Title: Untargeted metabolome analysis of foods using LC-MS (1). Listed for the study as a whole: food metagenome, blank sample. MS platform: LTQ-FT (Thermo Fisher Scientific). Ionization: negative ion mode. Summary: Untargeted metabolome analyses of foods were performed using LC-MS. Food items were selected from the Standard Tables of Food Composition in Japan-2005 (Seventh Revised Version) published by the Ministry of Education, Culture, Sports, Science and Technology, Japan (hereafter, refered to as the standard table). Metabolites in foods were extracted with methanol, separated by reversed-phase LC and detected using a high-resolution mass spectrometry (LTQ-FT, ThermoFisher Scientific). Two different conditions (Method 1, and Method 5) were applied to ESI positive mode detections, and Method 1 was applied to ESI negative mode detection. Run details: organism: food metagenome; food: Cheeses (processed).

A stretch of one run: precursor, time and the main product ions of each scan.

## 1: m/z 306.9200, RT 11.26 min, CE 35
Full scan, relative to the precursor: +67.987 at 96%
vs over 50%: [238.8984]
w up to 5%: [102.8924 / 181.0600]

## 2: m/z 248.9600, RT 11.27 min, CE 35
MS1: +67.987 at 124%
vs over 50%: [112.8611 / 180.9266]
m 5 to 20%: [189.0705]

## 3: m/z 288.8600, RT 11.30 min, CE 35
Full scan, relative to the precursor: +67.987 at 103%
vs over 50%: [220.8769]

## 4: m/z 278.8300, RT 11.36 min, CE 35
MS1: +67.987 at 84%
vs over 50%: [210.8326]
w up to 5%: [220.8659 / 152.8684]

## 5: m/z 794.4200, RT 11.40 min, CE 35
vs over 50%: [678.5166 / 560.6113 / 676.4573 / 562.5927]
s 20 to 50%: [736.3811 / 558.7120]
m 5 to 20%: [734.3708 / 674.4563]
w up to 5%: [502.6673 / 620.4378 / 618.6623 / 500.5927 / 444.7391 / 556.8484 / 446.7090 / 726.4694 / 442.8015 / 666.6900 / 504.6719]

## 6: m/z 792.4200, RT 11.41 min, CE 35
vs over 50%: [676.5113 / 560.6767 / 558.6826]
s 20 to 50%: [734.3100 / 674.5500]
m 5 to 20%: [556.6302 / 732.5850 / 502.7068]
w up to 5%: [724.7132 / 444.7804 / 268.9240 / 618.6154 / 442.7432]

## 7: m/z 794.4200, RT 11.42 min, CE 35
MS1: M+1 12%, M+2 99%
vs over 50%: [678.5499 / 560.6163 / 676.4329 / 562.6563]
s 20 to 50%: [736.5704 / 558.6644]
m 5 to 20%: [677.9457 / 674.5248 / 734.5125]
w up to 5%: [502.5685 / 620.5862 / 618.3038 / 556.5831 / 444.3718 / 442.7977 / 760.5858 / 446.8060 / 561.2394 / 725.2997 / 324.9019]

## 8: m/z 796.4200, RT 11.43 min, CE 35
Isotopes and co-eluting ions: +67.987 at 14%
vs over 50%: [562.6539 / 678.4086 / 680.5650 / 564.5204]
s 20 to 50%: [560.6924 / 738.4882]
m 5 to 20%: [736.5070 / 502.6960 / 676.4554 / 558.5159]
w up to 5%: [679.8387 / 504.6843 / 443.0095 / 506.5453 / 620.3990 / 737.7164 / 272.8117 / 681.7959 / 735.3473]

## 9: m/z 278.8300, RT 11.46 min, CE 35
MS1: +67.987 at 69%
vs over 50%: [210.7892]
w up to 5%: [152.8634 / 220.9255]

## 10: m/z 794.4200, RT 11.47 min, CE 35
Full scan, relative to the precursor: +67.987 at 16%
vs over 50%: [678.5130 / 560.6922 / 562.6428 / 676.3647]
s 20 to 50%: [558.6639 / 736.4541]
m 5 to 20%: [674.5167 / 734.4653]
w up to 5%: [442.7274 / 500.5754 / 677.6318 / 502.8514 / 620.5167 / 726.6036 / 504.6052 / 764.5049]

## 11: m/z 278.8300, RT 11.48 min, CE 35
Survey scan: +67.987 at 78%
vs over 50%: [210.8531]
w up to 5%: [220.8783 / 152.8720]

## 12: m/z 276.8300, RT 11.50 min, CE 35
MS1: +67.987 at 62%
vs over 50%: [208.7988]
w up to 5%: [218.8207 / 150.7459]

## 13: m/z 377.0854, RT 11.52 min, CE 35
vs over 50%: [160.9574]
s 20 to 50%: [179.0360]
m 5 to 20%: [280.9613 / 341.0878 / 142.8460 / 334.3913 / 208.8092]
w up to 5%: [250.9367 / 319.2084 / 323.2485 / 309.0270 / 261.1259 / 263.0885 / 331.1609 / 333.2199 / 233.0602 / 221.2095 / 113.0074 / 132.9044]

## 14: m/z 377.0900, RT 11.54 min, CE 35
vs over 50%: [160.9510]
s 20 to 50%: [178.9530]
m 5 to 20%: [331.0766 / 308.9706 / 341.0961 / 262.7840 / 143.0027]
w up to 5%: [240.9012 / 221.0612 / 281.0414 / 340.3991 / 208.9499 / 150.8597 / 112.9962 / 261.9521 / 260.8446 / 250.8787]

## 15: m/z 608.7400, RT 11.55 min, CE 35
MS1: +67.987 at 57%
vs over 50%: [550.5875 / 572.2838]
s 20 to 50%: [322.1714 / 551.3571 / 540.6974 / 379.3121]
m 5 to 20%: [452.5093 / 539.8787 / 453.2803 / 562.8696 / 591.3551 / 422.3967 / 477.2665 / 570.0671 / 471.7086 / 395.3275 / 548.8947 / 464.6743 / 380.1669 / 524.7692 / 336.3615 / 462.1946 / 481.6620 / 532.5403 / 495.0704 / 420.4102 / 252.1470 / 421.3243]

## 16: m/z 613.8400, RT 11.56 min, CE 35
vs over 50%: [365.9988 / 596.5118 / 417.0340 / 556.0502 / 545.5700 / 554.2626 / 496.0747 / 304.0962 / 578.2341]
s 20 to 50%: [569.0076 / 498.5682 / 571.4267 / 402.0385 / 456.9940 / 241.9975 / 458.8728 / 357.9272 / 200.0284 / 437.8658 / 418.0638]
m 5 to 20%: [575.7162 / 454.1976 / 401.0760 / 572.3290 / 527.9016 / 583.1174 / 566.5247 / 467.5296]

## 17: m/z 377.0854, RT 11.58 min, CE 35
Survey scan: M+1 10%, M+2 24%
vs over 50%: [160.9466 / 178.9941]
s 20 to 50%: [341.0356]
m 5 to 20%: [262.8348 / 331.0944 / 280.9588 / 143.0108 / 221.1045]
w up to 5%: [150.8640 / 359.0547 / 208.7894 / 112.9752 / 323.3106 / 125.0609 / 293.0444 / 309.1060 / 184.9959 / 319.0773 / 305.1035 / 131.1200]

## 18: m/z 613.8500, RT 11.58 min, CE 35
vs over 50%: [577.9390 / 545.1168 / 596.4180 / 477.8277 / 304.1223 / 539.0845]
s 20 to 50%: [496.5895 / 545.9703 / 444.6969 / 576.9241 / 571.4979 / 556.1656 / 458.2813 / 498.2725 / 411.6993 / 554.1301 / 286.0367 / 597.4415 / 377.0178 / 569.9445 / 401.9628]
m 5 to 20%: [584.0742 / 399.9714 / 459.2102 / 555.0222 / 495.0364 / 527.9033 / 460.0651]

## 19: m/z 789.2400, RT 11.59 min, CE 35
vs over 50%: [672.4447 / 446.7412 / 742.6199 / 752.8224 / 562.6063 / 556.5983 / 720.7947]
s 20 to 50%: [576.6521 / 560.6863 / 730.5582]
m 5 to 20%: [577.9109 / 753.7701 / 670.8583 / 652.4568 / 714.7864 / 591.6464 / 751.1014 / 574.7630 / 654.9215 / 673.6446 / 723.2407 / 712.7743 / 653.0687 / 656.7399 / 655.9669 / 750.4987 / 660.7750 / 635.7426]

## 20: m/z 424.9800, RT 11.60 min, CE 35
vs over 50%: [270.7327 / 288.8008 / 227.8960 / 389.0718]
s 20 to 50%: [284.0673 / 387.0534 / 367.3755 / 212.8220 / 382.0479 / 278.0238]
m 5 to 20%: [297.0070 / 356.6708 / 309.0603 / 407.0995 / 351.0057 / 238.9656 / 210.8441 / 406.3817 / 408.2736 / 279.0677 / 154.0951 / 298.7334 / 285.7438 / 203.2035 / 296.3066 / 309.8983 / 347.0667]
w up to 5%: [348.6782]

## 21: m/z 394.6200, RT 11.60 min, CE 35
vs over 50%: [268.8828]
s 20 to 50%: [358.2399 / 377.3200 / 225.9580 / 266.7397]
m 5 to 20%: [359.2599 / 203.0771 / 376.1379 / 278.9409 / 336.2163 / 326.7861 / 333.0374 / 351.2540 / 167.9345]
w up to 5%: [335.4132 / 337.2154 / 263.1776 / 320.8036 / 249.0909 / 350.2187 / 199.9825 / 205.2191 / 122.9848 / 167.1120]

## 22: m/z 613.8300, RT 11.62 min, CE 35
vs over 50%: [401.9612 / 577.9015 / 399.9341 / 596.4368]
s 20 to 50%: [545.8452 / 575.2626 / 554.9859 / 459.8544 / 480.9445 / 545.1420 / 575.9756 / 595.6047 / 341.8657 / 556.0380 / 533.4337]
m 5 to 20%: [566.6459 / 539.1009 / 553.6784 / 304.0574 / 576.9266 / 498.2650 / 536.7977 / 476.9632 / 477.9841 / 307.2433 / 242.0921 / 523.1273 / 268.8872]

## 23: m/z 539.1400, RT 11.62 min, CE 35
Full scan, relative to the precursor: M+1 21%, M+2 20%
vs over 50%: [342.0313 / 425.1492 / 326.7979 / 340.9517 / 160.9888]
s 20 to 50%: [502.7477 / 383.1989 / 268.8133 / 480.9555 / 324.7273 / 470.6871 / 281.0527 / 422.8304]
m 5 to 20%: [442.9155 / 221.2551 / 266.8038 / 263.1075 / 179.0105 / 419.0588 / 503.4418 / 501.0153 / 520.8849 / 280.3059 / 232.0021 / 246.2313 / 270.9058 / 464.7430 / 262.3224]

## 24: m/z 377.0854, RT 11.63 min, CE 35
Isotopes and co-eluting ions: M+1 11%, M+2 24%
vs over 50%: [160.9276 / 178.9578]
s 20 to 50%: [343.2456 / 162.0081]
m 5 to 20%: [210.8033 / 179.8515 / 262.8877 / 342.1616 / 341.0596 / 152.8486 / 263.9302]
w up to 5%: [181.1661 / 221.1070 / 280.7728 / 143.0587 / 163.0459 / 261.0034 / 288.1704 / 318.9653 / 233.8642 / 305.0831]

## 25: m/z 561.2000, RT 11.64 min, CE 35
vs over 50%: [502.6547]
s 20 to 50%: [444.7713 / 500.6586]
w up to 5%: [530.3572 / 444.1689 / 523.0421 / 524.1426 / 328.6760 / 326.8256 / 440.9060 / 501.4838 / 428.9541 / 514.8903 / 522.1443 / 520.0532 / 431.8713]

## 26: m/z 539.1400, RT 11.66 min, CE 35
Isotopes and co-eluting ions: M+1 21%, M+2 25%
vs over 50%: [342.0458]
s 20 to 50%: [341.0350 / 502.7718 / 424.7070]
m 5 to 20%: [326.6589 / 479.1178 / 160.9576 / 383.2275 / 280.6916 / 425.3967 / 268.8226 / 359.2172 / 419.1422 / 443.1719 / 221.0518 / 481.5110 / 178.8992 / 521.2284]
w up to 5%: [442.4692 / 340.2916 / 500.4142 / 400.0084 / 250.9386 / 421.3589 / 263.0779 / 520.0926 / 471.1414 / 327.3589]

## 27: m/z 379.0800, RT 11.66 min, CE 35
vs over 50%: [160.9548 / 178.9943]
s 20 to 50%: [343.1547]
m 5 to 20%: [162.0366 / 341.0310 / 180.0947 / 280.9090 / 142.9957 / 262.8290]
w up to 5%: [341.9664 / 263.7568 / 210.9476 / 221.0360 / 112.9620 / 281.9736 / 324.2861 / 265.0969 / 163.0075 / 305.0321 / 321.1020 / 181.0245 / 232.9888 / 251.0311]

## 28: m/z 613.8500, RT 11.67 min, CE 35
vs over 50%: [417.0607 / 577.1227]
s 20 to 50%: [415.9623 / 536.8975 / 554.1729 / 555.2715 / 539.2018 / 578.0780 / 497.2890 / 400.0031 / 556.1750 / 552.9630]
m 5 to 20%: [359.2166 / 246.1978 / 596.1685 / 583.2360 / 532.9891 / 344.0621 / 306.1725 / 476.9201 / 459.9680 / 575.0790 / 341.9554 / 569.1968 / 531.9589 / 545.0720 / 402.1924 / 304.3611]

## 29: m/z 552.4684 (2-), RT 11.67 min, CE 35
vs over 50%: [406.2063 / 534.3172 / 516.3329 / 361.1605]
s 20 to 50%: [418.0240 / 278.1921 / 535.3699 / 359.0786 / 360.1569 / 494.5135 / 433.9371 / 419.1638]
m 5 to 20%: [345.0352 / 477.1022 / 514.5495 / 436.2832 / 268.7311 / 389.3677 / 305.0824 / 476.4132 / 388.2830 / 419.9684 / 374.8403 / 497.8729 / 396.6031 / 506.0539 / 477.7734 / 265.1027]

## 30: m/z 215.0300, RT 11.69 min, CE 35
vs over 50%: [179.0414]
m 5 to 20%: [160.9918 / 142.9918]
w up to 5%: [118.9687 / 94.8565 / 112.9511 / 89.0129 / 130.9012 / 152.9210 / 196.9792 / 155.0779]

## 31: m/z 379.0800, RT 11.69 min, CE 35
vs over 50%: [160.9316]
s 20 to 50%: [179.0160 / 343.2212]
m 5 to 20%: [341.0084 / 162.0572 / 142.9850 / 262.9445 / 221.0858 / 180.0572]
w up to 5%: [210.9243 / 341.9304 / 163.0728 / 112.9855 / 262.2078 / 323.0524 / 263.9539 / 152.8747 / 181.0402 / 305.1025 / 124.9672 / 232.9623 / 150.8272 / 324.0969 / 260.9703 / 321.0249]

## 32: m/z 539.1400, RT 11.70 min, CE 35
vs over 50%: [341.8816 / 340.9089 / 383.2587 / 425.1394]
s 20 to 50%: [161.0208 / 503.1622 / 443.0074 / 500.9790 / 280.7865 / 179.0403 / 481.0563]
m 5 to 20%: [419.2914 / 424.4474 / 221.0775 / 495.9993 / 479.0496 / 471.0743 / 501.9468 / 520.9578 / 423.0872 / 520.0167 / 284.0236 / 405.2316]
w up to 5%: [346.2224 / 232.1396 / 311.0865 / 322.8251 / 392.3432]

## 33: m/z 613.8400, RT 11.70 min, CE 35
vs over 50%: [417.0887]
s 20 to 50%: [577.2130 / 554.1041 / 232.0238]
m 5 to 20%: [576.3057 / 401.9412 / 496.1136 / 545.0040 / 577.9496 / 555.6422 / 539.1795 / 556.2734 / 570.0505 / 359.1214 / 537.0903 / 575.1367 / 415.9368 / 400.0787 / 553.1751 / 495.1662]
w up to 5%: [597.6511 / 270.7939 / 567.1484 / 188.9355 / 533.2318 / 357.9842 / 306.1931 / 343.9989]

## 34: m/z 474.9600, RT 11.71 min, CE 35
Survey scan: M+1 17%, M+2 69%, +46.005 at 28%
vs over 50%: [359.1645 / 456.1183 / 412.4280 / 415.0989]
m 5 to 20%: [283.1077 / 413.3550 / 417.1729 / 343.1097 / 345.0974 / 360.1932 / 354.9411 / 381.2209 / 433.3625 / 430.0609 / 418.7539]
w up to 5%: [436.8999 / 264.9973 / 457.1447 / 358.2235 / 284.1783 / 416.2140]

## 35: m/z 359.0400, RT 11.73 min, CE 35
vs over 50%: [167.9677 / 341.2099]
w up to 5%: [342.1412 / 313.1020 / 311.0474 / 168.9963 / 323.0751 / 257.9245 / 243.2474 / 300.2378]

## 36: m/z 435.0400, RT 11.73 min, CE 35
vs over 50%: [359.1827]
m 5 to 20%: [372.6719 / 287.9952 / 375.1075]
w up to 5%: [361.1591 / 377.1352 / 416.2891 / 243.2709 / 360.2151 / 317.1841 / 408.1462 / 417.1168 / 271.0989 / 243.9128 / 242.0298]

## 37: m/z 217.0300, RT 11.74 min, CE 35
vs over 50%: [178.9673]
s 20 to 50%: [198.0025 / 199.0389]
m 5 to 20%: [143.0437 / 160.9207 / 181.0787 / 180.1124 / 96.9059]
w up to 5%: [88.8748 / 126.9703 / 145.0861 / 148.8631 / 172.0841 / 124.9905]

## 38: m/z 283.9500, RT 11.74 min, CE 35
vs over 50%: [225.9555]
s 20 to 50%: [265.1178]
m 5 to 20%: [168.0359 / 266.0015]
w up to 5%: [168.9422]

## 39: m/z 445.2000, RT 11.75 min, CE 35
vs over 50%: [401.3258]
m 5 to 20%: [386.3109 / 383.2798]
w up to 5%: [255.0504 / 427.2696 / 145.0719 / 199.1150 / 387.3421 / 246.2519 / 408.3042 / 184.0435]

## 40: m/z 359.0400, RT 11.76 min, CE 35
vs over 50%: [167.9773 / 341.0946]
w up to 5%: [313.1227 / 258.0005 / 311.1765 / 342.1770 / 300.1765 / 243.2400 / 169.0409 / 150.0873 / 329.0337]

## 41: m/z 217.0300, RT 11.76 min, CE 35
vs over 50%: [179.0228 / 198.1492]
s 20 to 50%: [199.0294 / 181.0453]
m 5 to 20%: [161.0834 / 96.8691 / 118.9311]
w up to 5%: [142.9915 / 88.9853 / 131.0071 / 172.9463 / 157.0216 / 154.0843 / 127.9792 / 174.1814 / 100.9693 / 163.0426 / 145.0051 / 179.9881 / 127.0396 / 112.9272 / 70.9007 / 86.9402]

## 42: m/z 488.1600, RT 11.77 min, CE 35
vs over 50%: [470.2077 / 469.4560]
s 20 to 50%: [458.3250 / 401.3756]
m 5 to 20%: [430.1030 / 444.4074 / 452.2604 / 471.0901 / 443.7004 / 450.1203 / 372.4218 / 358.2646 / 342.0890 / 297.0867 / 429.1171 / 184.1706 / 451.3634]
w up to 5%: [414.2369 / 165.9256 / 255.0264 / 386.3167 / 442.0630 / 420.1422 / 471.7648 / 353.8425 / 340.3395 / 399.2300 / 431.0902]

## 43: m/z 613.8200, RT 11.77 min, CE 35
vs over 50%: [417.1445 / 576.9556]
s 20 to 50%: [596.2863 / 575.1135 / 467.2438]
m 5 to 20%: [423.3282 / 359.1282 / 270.9088 / 578.1089 / 515.2402 / 554.9470 / 415.2990 / 556.0314 / 232.0909 / 553.2364 / 567.2640 / 445.2819 / 465.9278 / 416.2281 / 356.3378 / 570.9424 / 497.9668]
w up to 5%: [399.9890 / 554.0894 / 306.0785 / 497.1031 / 481.1317 / 543.3132]

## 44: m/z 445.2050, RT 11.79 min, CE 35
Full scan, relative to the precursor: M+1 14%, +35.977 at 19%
vs over 50%: [401.2481]
m 5 to 20%: [383.2903]
w up to 5%: [386.3209 / 427.2714 / 145.0741 / 255.0602 / 246.0093 / 184.0488 / 199.1122]

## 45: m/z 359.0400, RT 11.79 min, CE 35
vs over 50%: [168.0390 / 341.0888]
w up to 5%: [300.0981 / 342.0938 / 313.0656 / 311.1054 / 257.9684 / 255.9008 / 169.0829 / 243.2624]

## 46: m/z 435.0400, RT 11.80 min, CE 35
vs over 50%: [359.1080]
s 20 to 50%: [287.9683]
m 5 to 20%: [373.9512 / 416.9633 / 377.0617]
w up to 5%: [375.0600 / 267.1818 / 416.2528 / 396.3727 / 195.0619 / 314.2419 / 361.4310 / 418.1265 / 244.2572 / 306.2404 / 351.1110 / 397.1131 / 270.0408 / 404.0530 / 387.7585 / 387.0873 / 237.2956 / 243.0529 / 355.3909 / 392.2278 / 336.8530]

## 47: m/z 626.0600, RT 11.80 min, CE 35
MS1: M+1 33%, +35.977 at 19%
vs over 50%: [587.1639 / 284.0412 / 479.0239]
s 20 to 50%: [589.2654 / 588.1862]
m 5 to 20%: [590.2570 / 445.3094 / 550.1307 / 283.1071 / 608.1905 / 607.1970 / 543.1564]
w up to 5%: [226.0489 / 359.2264 / 428.0569 / 567.8900 / 470.1879 / 446.3616 / 565.3581 / 552.3082 / 544.1165 / 566.4310 / 506.7271 / 505.2115 / 386.3607 / 265.0265 / 475.5234 / 447.2568]

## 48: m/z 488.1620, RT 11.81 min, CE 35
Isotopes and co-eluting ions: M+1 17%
vs over 50%: [469.4768 / 470.2542]
s 20 to 50%: [458.3552 / 444.1494 / 452.2125]
m 5 to 20%: [372.3560 / 450.1833 / 354.3702 / 427.8669 / 451.4507 / 383.1066 / 426.3085 / 368.0205 / 401.2522 / 226.2007 / 359.2856 / 340.2126 / 355.2913 / 471.3161 / 431.3036 / 370.2852 / 243.1151]
w up to 5%: [358.2615 / 456.4381 / 391.2938 / 394.1573 / 231.0907 / 442.1174]

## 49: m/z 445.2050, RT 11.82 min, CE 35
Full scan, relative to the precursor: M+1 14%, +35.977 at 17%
vs over 50%: [401.2391]
m 5 to 20%: [383.2667]
w up to 5%: [427.0557 / 145.0838 / 255.0601 / 184.0826 / 386.4004 / 246.2164]

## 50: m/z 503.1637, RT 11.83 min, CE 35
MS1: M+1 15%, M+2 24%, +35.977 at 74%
vs over 50%: [467.1856]
s 20 to 50%: [445.2520 / 423.2803]
w up to 5%: [459.2265]

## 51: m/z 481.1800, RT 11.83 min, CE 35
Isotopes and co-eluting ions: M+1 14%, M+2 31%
vs over 50%: [423.2271]
s 20 to 50%: [463.1679 / 284.0253]
m 5 to 20%: [438.0902 / 445.2464 / 405.1968 / 463.9907 / 281.9871]
w up to 5%: [421.2426 / 365.0979 / 290.1646 / 424.0287 / 383.2423 / 312.2547 / 420.2318 / 396.3726 / 279.2525 / 335.0195 / 443.0720 / 304.3759 / 280.9347 / 419.3647 / 364.0135 / 336.2868 / 331.1555 / 226.0243 / 361.1141 / 146.1487]
